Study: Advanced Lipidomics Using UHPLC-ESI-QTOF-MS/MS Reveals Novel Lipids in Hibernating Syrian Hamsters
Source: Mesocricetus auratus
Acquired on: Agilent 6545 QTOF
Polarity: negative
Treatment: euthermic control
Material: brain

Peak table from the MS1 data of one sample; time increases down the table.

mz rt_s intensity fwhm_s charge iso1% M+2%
633.509 184 5.6e3 3 1 49 12
533.454 184 4.8e3 3 1 35 -
1176.233 184 4.3e3 4 1 37 10
501.242 184 4.2e3 4 1 29 -
564.330 184 2.7e3 4 1 37 -
697.461 184 2.4e3 3 1 38 -
583.244 184 2.3e3 5 1 31 -
321.242 184 1.7e3 4 - - -
518.289 184 1.7e3 5 - - -
779.464 184 1.6e3 3 1 36 -
363.230 184 1.6e3 4 1 24 -
377.228 184 1.4e3 4 1 32 -
295.226 184 1.4e3 4 - - -
459.232 184 1.1e3 4 1 42 -
586.312 184 1.1e3 4 - - -
353.215 185 7.6e3 5 1 24 56
674.367 185 4.0e3 5 1 45 -
615.457 185 3.3e3 3 1 43 -
578.346 185 3.1e3 4 1 37 -
481.400 185 2.7e3 4 1 40 -
663.522 185 2.6e3 6 1 55 23
675.542 185 2.2e3 4 1 47 -
661.526 185 1.9e3 5 1 48 -
340.207 185 1.8e3 6 - - -
417.330 185 1.3e3 2 1 33 -
393.268 185 1.1e3 5 - - -
413.221 185 1.1e3 4 - - -
665.247 185 9.8e2 6 1 39 -
594.484 185 9.6e2 5 1 52 -
253.627 185 1.8e3 3 - - -
351.220 185 1.8e3 4 1 30 -
401.305 185 1.4e3 3 - - -
541.233 185 9.7e2 5 - - -
395.263 185 9.5e2 5 - - -
447.311 186 1.3e3 6 1 43 -
571.493 186 1.5e3 3 1 36 -
375.275 187 4.8e3 3 1 25 -
408.919 187 9.8e2 23 - - -
413.291 188 1.0e3 4 - - -
982.520 188 1.1e3 9 1 50 -
355.264 189 7.2e3 4 1 26 8
554.515 190 2.1e3 4 1 39 -
293.248 190 1.4e3 9 - - -
763.403 190 3.4e3 4 1 53 17
371.280 190 3.2e3 5 1 27 -
636.351 190 2.2e3 5 1 31 -
298.275 191 4.3e3 4 1 22 -
382.295 191 1.7e3 5 - - -
638.367 191 1.2e3 5 1 41 -
650.366 192 2.0e3 4 1 39 -
451.282 192 4.8e3 3 1 31 -
468.281 192 1.0e3 7 - - -
544.301 193 3.0e3 4 1 27 -
902.504 193 1.4e3 34 - - -
351.290 193 1.0e3 4 - - -
509.347 193 2.0e3 8 - - -
525.343 193 1.8e3 4 1 53 -
626.304 193 1.7e3 4 1 29 -
365.266 193 1.1e3 18 - - -
580.530 194 2.5e3 3 1 50 -
545.369 194 2.2e3 3 1 26 -
918.499 194 1.1e3 28 - - -
604.362 194 1.1e3 6 1 39 -
290.248 195 1.8e3 3 1 26 -
551.358 195 1.0e3 4 - - -
582.377 195 2.8e3 4 1 38 -
930.498 195 1.1e3 43 - - -
391.252 195 9.6e2 6 - - -
347.257 196 2.7e3 5 - - -
687.541 196 2.3e3 6 - - -
690.540 196 2.0e3 6 1 47 -
485.247 196 1.6e3 6 1 29 24
586.352 196 1.2e3 4 - - -
900.489 196 9.6e2 25 - - -
585.486 196 8.5e3 3 1 40 12
341.269 196 7.9e3 4 1 26 -
1202.250 196 5.1e3 4 1 41 9
667.489 196 4.8e3 3 1 47 16
609.260 196 3.0e3 6 1 29 -
701.557 196 2.8e3 5 1 53 22
749.492 196 2.7e3 4 1 56 18
377.236 196 2.5e3 5 1 34 -
831.495 196 2.1e3 4 1 55 -
366.226 196 2.0e3 5 1 31 -
279.741 196 1.8e3 2 - - -
567.250 196 1.4e3 5 - - -
321.240 196 1.1e3 6 - - -
913.496 196 1.1e3 4 1 90 47
388.249 196 1.0e3 4 - - -
365.231 196 1.0e3 4 - - -
691.262 196 1.0e3 7 - - -
527.257 197 5.9e3 5 1 26 8
507.416 197 4.0e3 4 1 33 -
389.245 197 2.6e3 5 1 21 -
403.245 197 2.0e3 5 - - -
365.262 197 1.4e3 6 - - -
620.500 197 1.4e3 5 1 49 -
419.284 197 1.3e3 6 1 35 -
471.249 197 1.1e3 6 - - -
689.537 197 3.9e3 5 - - -
688.544 197 1.2e3 6 - - -
606.376 197 1.1e3 4 1 58 -
527.358 197 1.1e3 5 - - -
884.492 197 1.0e3 37 - - -
348.260 197 1.0e3 4 - - -
530.324 197 9.5e2 3 - - -
463.324 198 1.1e3 4 - - -
413.267 199 3.7e3 4 1 30 -
429.247 199 1.5e3 3 - - -
475.342 199 1.5e3 4 1 35 -
606.546 199 7.1e3 3 1 42 -
495.269 199 1.1e3 4 - - -
491.336 200 2.0e3 3 - - -
656.561 200 1.4e3 3 1 47 -
562.312 201 1.4e3 4 1 30 -
608.556 201 1.3e3 5 1 35 -
480.310 202 6.4e3 4 1 32 -
324.290 202 6.1e3 4 1 27 -
457.316 202 2.7e3 5 1 32 -
981.517 202 1.7e3 15 - - -
965.522 203 1.3e3 19 - - -
698.423 203 1.3e3 4 1 31 -
360.268 203 1.0e3 5 - - -
626.382 203 1.0e3 4 1 36 -
611.525 203 4.8e3 4 1 43 -
365.246 204 7.6e3 4 1 21 36
613.540 204 4.6e3 4 1 37 -
375.272 204 4.0e3 4 1 36 40
397.274 204 2.2e3 4 - - -
468.281 204 1.4e3 5 - - -
680.413 204 1.3e3 5 1 38 -
396.279 204 1.1e3 4 - - -
374.275 204 9.5e2 3 - - -
585.509 204 5.0e3 4 1 34 9
395.278 204 1.7e3 4 - - -
423.271 204 1.7e3 4 - - -
439.306 204 1.0e3 4 - - -
441.279 205 1.8e3 4 1 23 -
599.525 205 1.7e3 3 1 36 -
434.327 205 3.6e3 4 1 39 -
401.301 205 1.7e3 6 - - -
947.512 205 1.0e3 19 1 64 -
596.356 206 5.4e3 4 1 29 7
546.319 206 3.9e3 4 1 31 -
151.995 206 2.6e3 58 - - -
564.330 206 2.5e3 4 1 39 -
556.341 206 1.0e3 4 1 42 -
463.306 206 1.8e3 4 1 48 -
646.333 206 1.4e3 4 1 44 -
652.383 207 1.6e3 3 1 29 -
666.397 207 1.4e3 7 1 34 -
828.387 207 1.1e3 4 1 40 -
664.380 207 5.0e3 4 1 39 -
316.264 207 3.6e3 5 1 24 -
746.383 207 2.6e3 4 1 37 -
395.314 207 1.6e3 7 - - -
519.281 207 1.2e3 4 - - -
634.372 207 1.1e3 5 1 44 -
608.372 207 9.7e2 4 - - -
319.263 208 2.2e3 4 1 25 -
588.327 208 5.7e3 4 1 27 -
610.371 208 3.5e3 5 1 36 15
517.335 209 3.3e3 3 1 30 -
670.330 209 3.1e3 4 1 36 -
534.327 209 1.8e3 4 - - -
403.317 209 1.8e3 5 1 24 -
560.334 209 1.7e3 4 1 43 -
752.333 209 1.5e3 4 1 35 -
660.349 209 1.3e3 4 1 37 -
614.323 209 1.3e3 3 - - -
578.346 209 2.0e3 5 1 48 -
110.007 209 1.5e3 13 - - -
471.277 211 1.3e3 8 1 30 -
327.289 211 1.3e3 8 - - -
421.277 211 1.3e3 5 - - -
611.525 211 9.8e2 5 1 45 -
319.230 212 3.3e3 6 1 22 -
441.277 212 2.3e3 7 1 25 -
340.203 212 1.9e3 5 - - -
626.382 212 1.8e3 3 1 33 -
698.403 212 1.1e3 4 1 35 -
291.199 212 8.6e3 5 1 20 -
305.215 212 7.2e3 5 1 21 -
395.278 212 6.8e3 4 - - -
413.234 212 4.2e3 4 1 27 -
422.274 212 4.1e3 5 - - -
396.279 212 3.8e3 4 - - -
707.545 212 3.8e3 3 1 48 -
257.239 212 3.4e3 28 - - -
726.318 212 3.4e3 4 1 33 -
409.242 212 3.4e3 5 1 33 33
374.275 212 2.9e3 4 - - -
297.152 212 2.4e3 5 1 17 -
1024.041 212 2.2e3 8 1 26 -
325.274 212 2.1e3 4 1 27 -
355.267 212 2.0e3 3 - - -
326.187 212 2.0e3 7 - - -
808.321 212 2.0e3 4 1 36 -
659.546 212 1.9e3 3 1 31 -
394.282 212 1.7e3 4 - - -
